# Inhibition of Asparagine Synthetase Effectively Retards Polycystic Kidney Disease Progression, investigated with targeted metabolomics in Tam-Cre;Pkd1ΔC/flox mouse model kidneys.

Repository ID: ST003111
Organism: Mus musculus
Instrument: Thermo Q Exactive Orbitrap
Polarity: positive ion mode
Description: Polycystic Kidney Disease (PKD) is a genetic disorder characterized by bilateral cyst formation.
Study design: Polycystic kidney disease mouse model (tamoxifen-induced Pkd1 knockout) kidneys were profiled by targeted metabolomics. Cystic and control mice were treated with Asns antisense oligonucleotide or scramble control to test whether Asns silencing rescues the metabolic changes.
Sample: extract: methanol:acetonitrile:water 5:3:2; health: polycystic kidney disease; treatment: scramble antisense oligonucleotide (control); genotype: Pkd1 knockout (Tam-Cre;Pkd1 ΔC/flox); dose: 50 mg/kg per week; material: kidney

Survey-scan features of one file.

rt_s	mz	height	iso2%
117	130.522	2.3e5	-
117	319.282	1.6e5	-
117	292.158	1.3e5	-
117	409.742	1.1e5	-
117	233.078	8.7e4	-
117	393.740	8.0e4	-
118	183.078	7.3e5	-
118	386.290	6.9e5	-
118	342.264	5.1e5	-
118	232.137	4.7e5	-
118	400.764	3.2e5	-
118	207.018	2.6e5	-
118	415.202	1.8e5	-
118	202.144	1.4e5	-
118	436.766	9.8e4	-
118	435.758	9.5e4	-
118	214.144	9.2e4	-
118	241.143	8.0e4	-
118	407.756	4.0e5	-
118	419.250	4.0e5	-
118	216.196	3.5e5	-
118	420.258	1.7e5	-
118	129.128	1.0e5	-
118	342.189	8.9e4	-
118	248.128	8.4e4	-
118	416.264	8.4e4	-
118	125.096	8.3e4	-
118	418.004	7.9e4	-
118	363.217	1.3e6	-
118	302.215	3.0e5	-
118	361.201	2.9e5	-
118	240.232	2.7e5	-
118	200.165	2.5e5	-
118	570.356	2.5e5	-
118	316.284	1.6e5	-
118	190.086	1.5e5	-
118	459.031	1.2e5	-
118	101.509	1.1e5	-
118	143.107	9.0e4	-
118	239.128	8.5e4	-
119	230.248	2.1e6	-
119	290.269	1.6e6	-
119	285.290	3.5e5	-
119	432.258	2.0e5	-
119	655.276	1.7e5	-
119	401.266	1.5e5	-
119	130.050	1.4e5	-
119	318.137	1.4e5	-
119	318.300	1.3e5	-
119	379.251	1.2e5	-
119	332.153	9.0e4	-
119	516.299	1.3e6	-
119	186.222	1.2e6	-
119	418.748	6.5e5	-
119	498.289	6.0e5	-
119	328.142	5.3e5	-
119	320.295	4.4e5	-
119	406.748	4.4e5	-
119	482.324	3.9e5	-
119	367.269	2.5e5	-
119	384.296	2.4e5	-
119	411.740	2.1e5	-
119	570.218	2.1e5	-
119	415.763	2.1e5	-
119	389.251	1.9e5	-
119	207.124	1.8e5	-
119	480.278	1.7e5	-
119	369.352	1.5e5	-
119	132.035	1.4e5	-
119	415.233	1.4e5	-
119	508.340	1.3e5	-
119	163.991	1.0e5	-
119	422.750	9.9e4	-
119	812.544	9.5e4	-
119	538.281	9.3e4	-
119	362.217	8.2e4	-
119	427.267	1.1e6	-
119	399.764	9.8e5	-
119	430.748	7.3e5	-
119	387.274	6.7e5	-
119	405.285	6.7e5	-
119	272.258	5.4e5	-
119	266.173	5.3e5	-
119	533.326	4.0e5	-
119	423.758	3.4e5	-
119	412.306	3.1e5	-
119	420.764	3.0e5	-
119	538.387	2.4e5	-
119	246.170	1.5e5	-
119	124.087	1.4e5	-
119	369.263	1.4e5	-
119	462.267	1.1e5	-
119	250.619	9.5e4	-
119	133.530	8.8e4	-
119	422.311	3.6e5	-
119	151.112	2.9e5	-
119	444.763	1.6e5	-
119	135.081	1.2e5	-
119	411.758	1.0e5	-
119	433.765	9.1e4	-
120	256.154	8.8e4	-
120	296.146	1.5e6	-
120	368.279	8.2e5	-
120	388.306	8.0e5	-
120	552.403	2.9e5	-
120	119.014	2.4e5	-
120	205.017	1.9e5	-
120	275.633	1.6e5	-
120	199.130	1.5e5	-
120	141.091	1.1e5	-
120	626.917	9.5e4	-
120	546.356	1.4e6	-
120	518.322	7.6e5	-
120	316.660	3.3e5	-
120	200.237	3.2e5	-
120	346.310	2.9e5	-
120	351.017	1.5e5	-
120	568.340	1.4e5	-
120	300.641	1.3e5	-
120	315.178	1.1e5	-
120	295.149	1.1e5	-
120	293.196	1.0e5	-
120	223.988	5.5e5	-
120	732.610	1.0e5	-
120	339.010	9.2e4	-
120	504.345	8.2e4	-
120	690.563	7.9e4	-
121	440.313	3.9e5	-
121	431.249	3.5e5	-
121	432.764	3.4e5	-
121	443.233	3.4e5	-
121	112.520	2.6e5	-
121	387.358	1.9e5	-
121	258.279	1.1e5	-
121	258.170	1.1e5	-
121	570.283	1.0e5	-
121	89.843	9.3e4	-
121	298.274	8.4e5	-
121	423.289	5.2e5	-
121	508.376	2.3e5	-
121	407.250	2.2e5	-
121	438.321	2.0e5	-
121	280.263	1.9e5	-
121	706.583	1.7e5	-
121	459.488	2.5e5	-
121	345.206	2.5e5	-
121	731.607	2.3e5	-
121	480.345	1.6e5	-
121	244.137	1.5e5	-
121	572.371	1.2e5	-
121	401.228	1.2e5	-
121	397.324	1.0e5	-
121	414.321	7.6e5	-
121	214.253	4.8e5	-
121	359.149	1.6e5	-
121	376.175	1.6e5	-
121	566.382	1.1e5	-
121	377.228	1.0e5	-
121	621.304	7.8e4	-
122	240.232	4.1e5	-
122	214.180	3.9e5	-
122	186.131	3.7e5	-
122	99.014	3.6e5	-
122	90.008	2.3e5	-
122	258.206	2.0e5	-
122	272.295	1.5e5	-
122	240.196	1.2e5	-
122	227.201	8.9e4	-
122	276.269	5.4e5	-
122	394.295	4.9e5	-
122	365.277	2.8e5	-
122	762.507	2.8e5	-
122	744.555	2.2e5	-
122	433.265	2.0e5	-
122	317.196	2.0e5	-
122	442.337	1.9e5	-
122	583.255	1.5e5	-
122	447.293	1.3e5	-
122	99.081	1.2e5	-
122	166.086	7.9e4	-
122	227.164	2.0e5	-
122	200.972	9.9e4	-
122	405.739	8.6e4	-
123	295.227	1.5e6	-
123	343.787	8.3e5	-
123	352.291	6.1e5	-
123	78.175	4.8e5	-
123	733.558	4.6e5	-
123	213.600	3.5e5	-
123	438.298	1.9e5	-
123	294.155	1.4e5	-
123	234.114	1.3e5	-
123	84.398	1.3e5	-
123	689.559	1.1e5	-
123	311.222	9.5e4	-
123	787.605	1.9e6	-
123	299.110	9.7e5	-
123	277.128	8.5e5	-
123	318.300	8.2e5	64
123	353.230	6.9e5	-
123	313.237	6.8e5	-
123	84.510	2.8e5	-
123	203.091	2.2e5	-
123	157.050	1.8e5	-
123	322.186	1.5e5	-
123	272.186	1.3e5	-
123	813.685	1.3e5	-
123	358.295	1.2e5	-
123	185.117	9.9e4	-
123	794.567	9.3e4	-
123	348.275	8.8e4	-
123	183.988	8.6e4	-
123	302.305	1.2e6	-
123	764.559	1.1e6	-
123	440.337	1.1e6	-
123	832.585	7.5e5	-
123	405.285	6.7e5	-
123	791.578	6.2e5	-
123	706.538	5.9e5	-
123	89.619	5.1e5	-
123	86.953	4.1e5	-
123	744.590	4.0e5	-
123	81.619	3.3e5	-
123	84.286	3.2e5	-
123	387.274	3.1e5	-
123	188.071	3.1e5	-
123	124.087	2.5e5	-
123	427.267	2.4e5	-
123	725.557	2.3e5	-
123	213.142	2.3e5	-
123	88.066	2.2e5	-
123	228.269	2.2e5	-
123	90.067	2.1e5	-
123	347.222	2.1e5	-
123	811.669	2.0e5	-
123	78.287	2.0e5	-
123	87.064	1.9e5	-
123	466.329	1.7e5	-
123	184.073	1.7e5	-
123	87.401	1.7e5	-
123	608.393	1.5e5	-
123	763.510	1.5e5	-
123	779.578	1.4e5	-
123	81.731	1.3e5	-
123	678.471	1.2e5	-
123	720.554	1.2e5	-
123	84.621	1.1e5	-
123	729.591	1.0e5	-
123	746.605	8.8e4	-
123	343.286	2.0e6	-
123	288.641	3.2e5	-
123	544.339	2.9e5	-
123	464.337	2.5e5	-
123	776.559	1.3e5	-
123	719.571	1.3e5	-
124	329.316	1.4e6	-
124	258.279	4.1e5	-
124	90.507	1.9e5	-
124	763.594	1.5e5	-
124	149.023	2.2e5	-
124	526.293	2.2e5	-
124	361.201	1.2e5	-
124	225.196	8.8e4	-
124	211.133	3.1e5	-
124	136.022	1.6e5	-
124	223.097	1.4e5	-
124	809.653	8.8e4	-
124	113.071	7.4e5	-
124	502.293	2.0e5	-
124	785.653	1.2e5	-
125	85.076	1.8e6	-
125	214.253	5.6e5	-
125	446.327	4.4e5	-
125	180.138	2.5e5	-
125	290.284	1.6e5	-
125	642.415	1.1e5	-
125	105.091	1.1e5	-
125	416.337	1.7e6	-
125	282.279	1.1e6	-
125	69.070	8.7e5	-
125	275.633	2.9e5	-
125	143.143	2.7e5	-
125	317.660	2.4e5	-
125	99.014	2.2e5	-
125	466.352	1.5e5	-
125	678.916	1.4e5	-
125	626.918	1.4e5	-
125	272.222	1.3e5	-
125	161.154	1.1e5	-
125	680.931	8.3e4	-
125	131.035	8.2e4	-
125	128.107	8.1e4	-
125	422.326	1.3e6	-
125	316.660	1.1e6	-
125	124.086	4.8e5	-
125	650.439	4.6e5	-
125	270.316	2.9e5	-
125	752.559	2.8e5	-
125	348.326	2.4e5	-
125	295.149	2.4e5	-
125	193.159	2.2e5	-
125	250.178	2.2e5	-
125	500.379	1.9e5	-
125	211.169	1.9e5	-
125	534.296	1.8e5	-
125	596.265	1.6e5	-
125	667.415	1.3e5	-
125	124.337	1.3e5	-
125	772.585	1.3e5	-
125	367.336	1.2e5	-
125	152.071	1.1e5	-
125	479.333	1.0e5	-
125	666.414	9.0e4	-
125	340.357	8.3e4	-
126	523.300	1.2e6	-
126	213.146	7.8e5	-
126	537.315	4.0e5	-
126	306.152	3.1e5	-
126	255.159	2.9e5	-
126	770.966	2.8e5	-
126	527.379	2.3e5	-
126	297.146	2.1e5	-
126	540.366	1.9e5	-
126	815.701	1.7e5	-
126	298.144	1.4e5	-
126	654.414	1.4e5	-
126	338.261	1.3e5	-
126	284.295	1.2e5	-
126	318.658	1.1e5	-
126	131.093	1.1e5	-
126	313.321	9.2e4	-
126	746.570	8.7e4	-
126	546.353	1.0e6	-
126	191.164	3.7e5	-
126	676.419	3.4e5	34
126	310.664	2.2e5	-
126	882.513	1.4e5	-
126	387.180	1.6e6	-
126	272.258	9.4e5	-
126	404.207	6.6e5	-
126	409.162	1.9e5	-
126	497.362	1.7e5	-
126	221.074	1.2e5	-
126	89.507	1.7e6	-
126	223.064	5.6e5	-
126	328.137	5.2e5	-
126	623.388	1.7e5	-
127	310.162	7.4e5	-
127	240.269	4.0e5	-
127	478.329	3.0e5	-
127	330.675	2.7e5	-
127	151.112	2.4e5	-
127	151.075	2.2e5	-
127	302.284	2.2e5	-
127	109.065	1.2e5	-
127	355.278	8.4e4	-
127	118.050	7.9e4	-
127	442.353	2.1e6	4
127	331.248	1.8e6	-
127	732.554	1.0e6	-
127	295.227	6.0e5	-
127	353.230	4.4e5	-
127	313.237	4.3e5	-
127	279.093	3.4e5	-
127	820.621	3.2e5	-
127	601.374	2.9e5	-
127	550.278	2.8e5	-
127	770.561	2.5e5	-
127	228.269	1.8e5	-
127	177.164	1.7e5	-
127	796.585	1.5e5	-
127	771.608	1.2e5	-
127	740.559	1.2e5	-
127	110.071	7.9e5	-
127	206.067	4.4e5	-
127	579.361	3.5e5	-
127	91.055	3.1e5	-
127	506.360	2.2e5	-
127	305.313	2.1e5	-
127	96.056	1.3e5	-
127	153.127	1.1e5	-
127	582.340	1.0e5	-
127	81.045	1.6e6	-
127	91.054	9.2e5	-
127	76.075	6.7e5	-
127	302.306	5.8e5	-
127	557.348	4.8e5	-
127	472.342	3.9e5	-
127	559.826	1.7e5	-
127	90.008	1.7e5	-
127	76.326	1.7e5	-
127	192.138	1.4e5	-
127	76.075	1.2e5	-
127	185.154	1.2e5	-
127	574.278	1.1e5	-
127	193.122	9.9e4	-
128	768.554	1.6e6	-
128	768.590	1.3e6	13
128	834.601	1.3e6	26
128	790.575	1.2e6	-
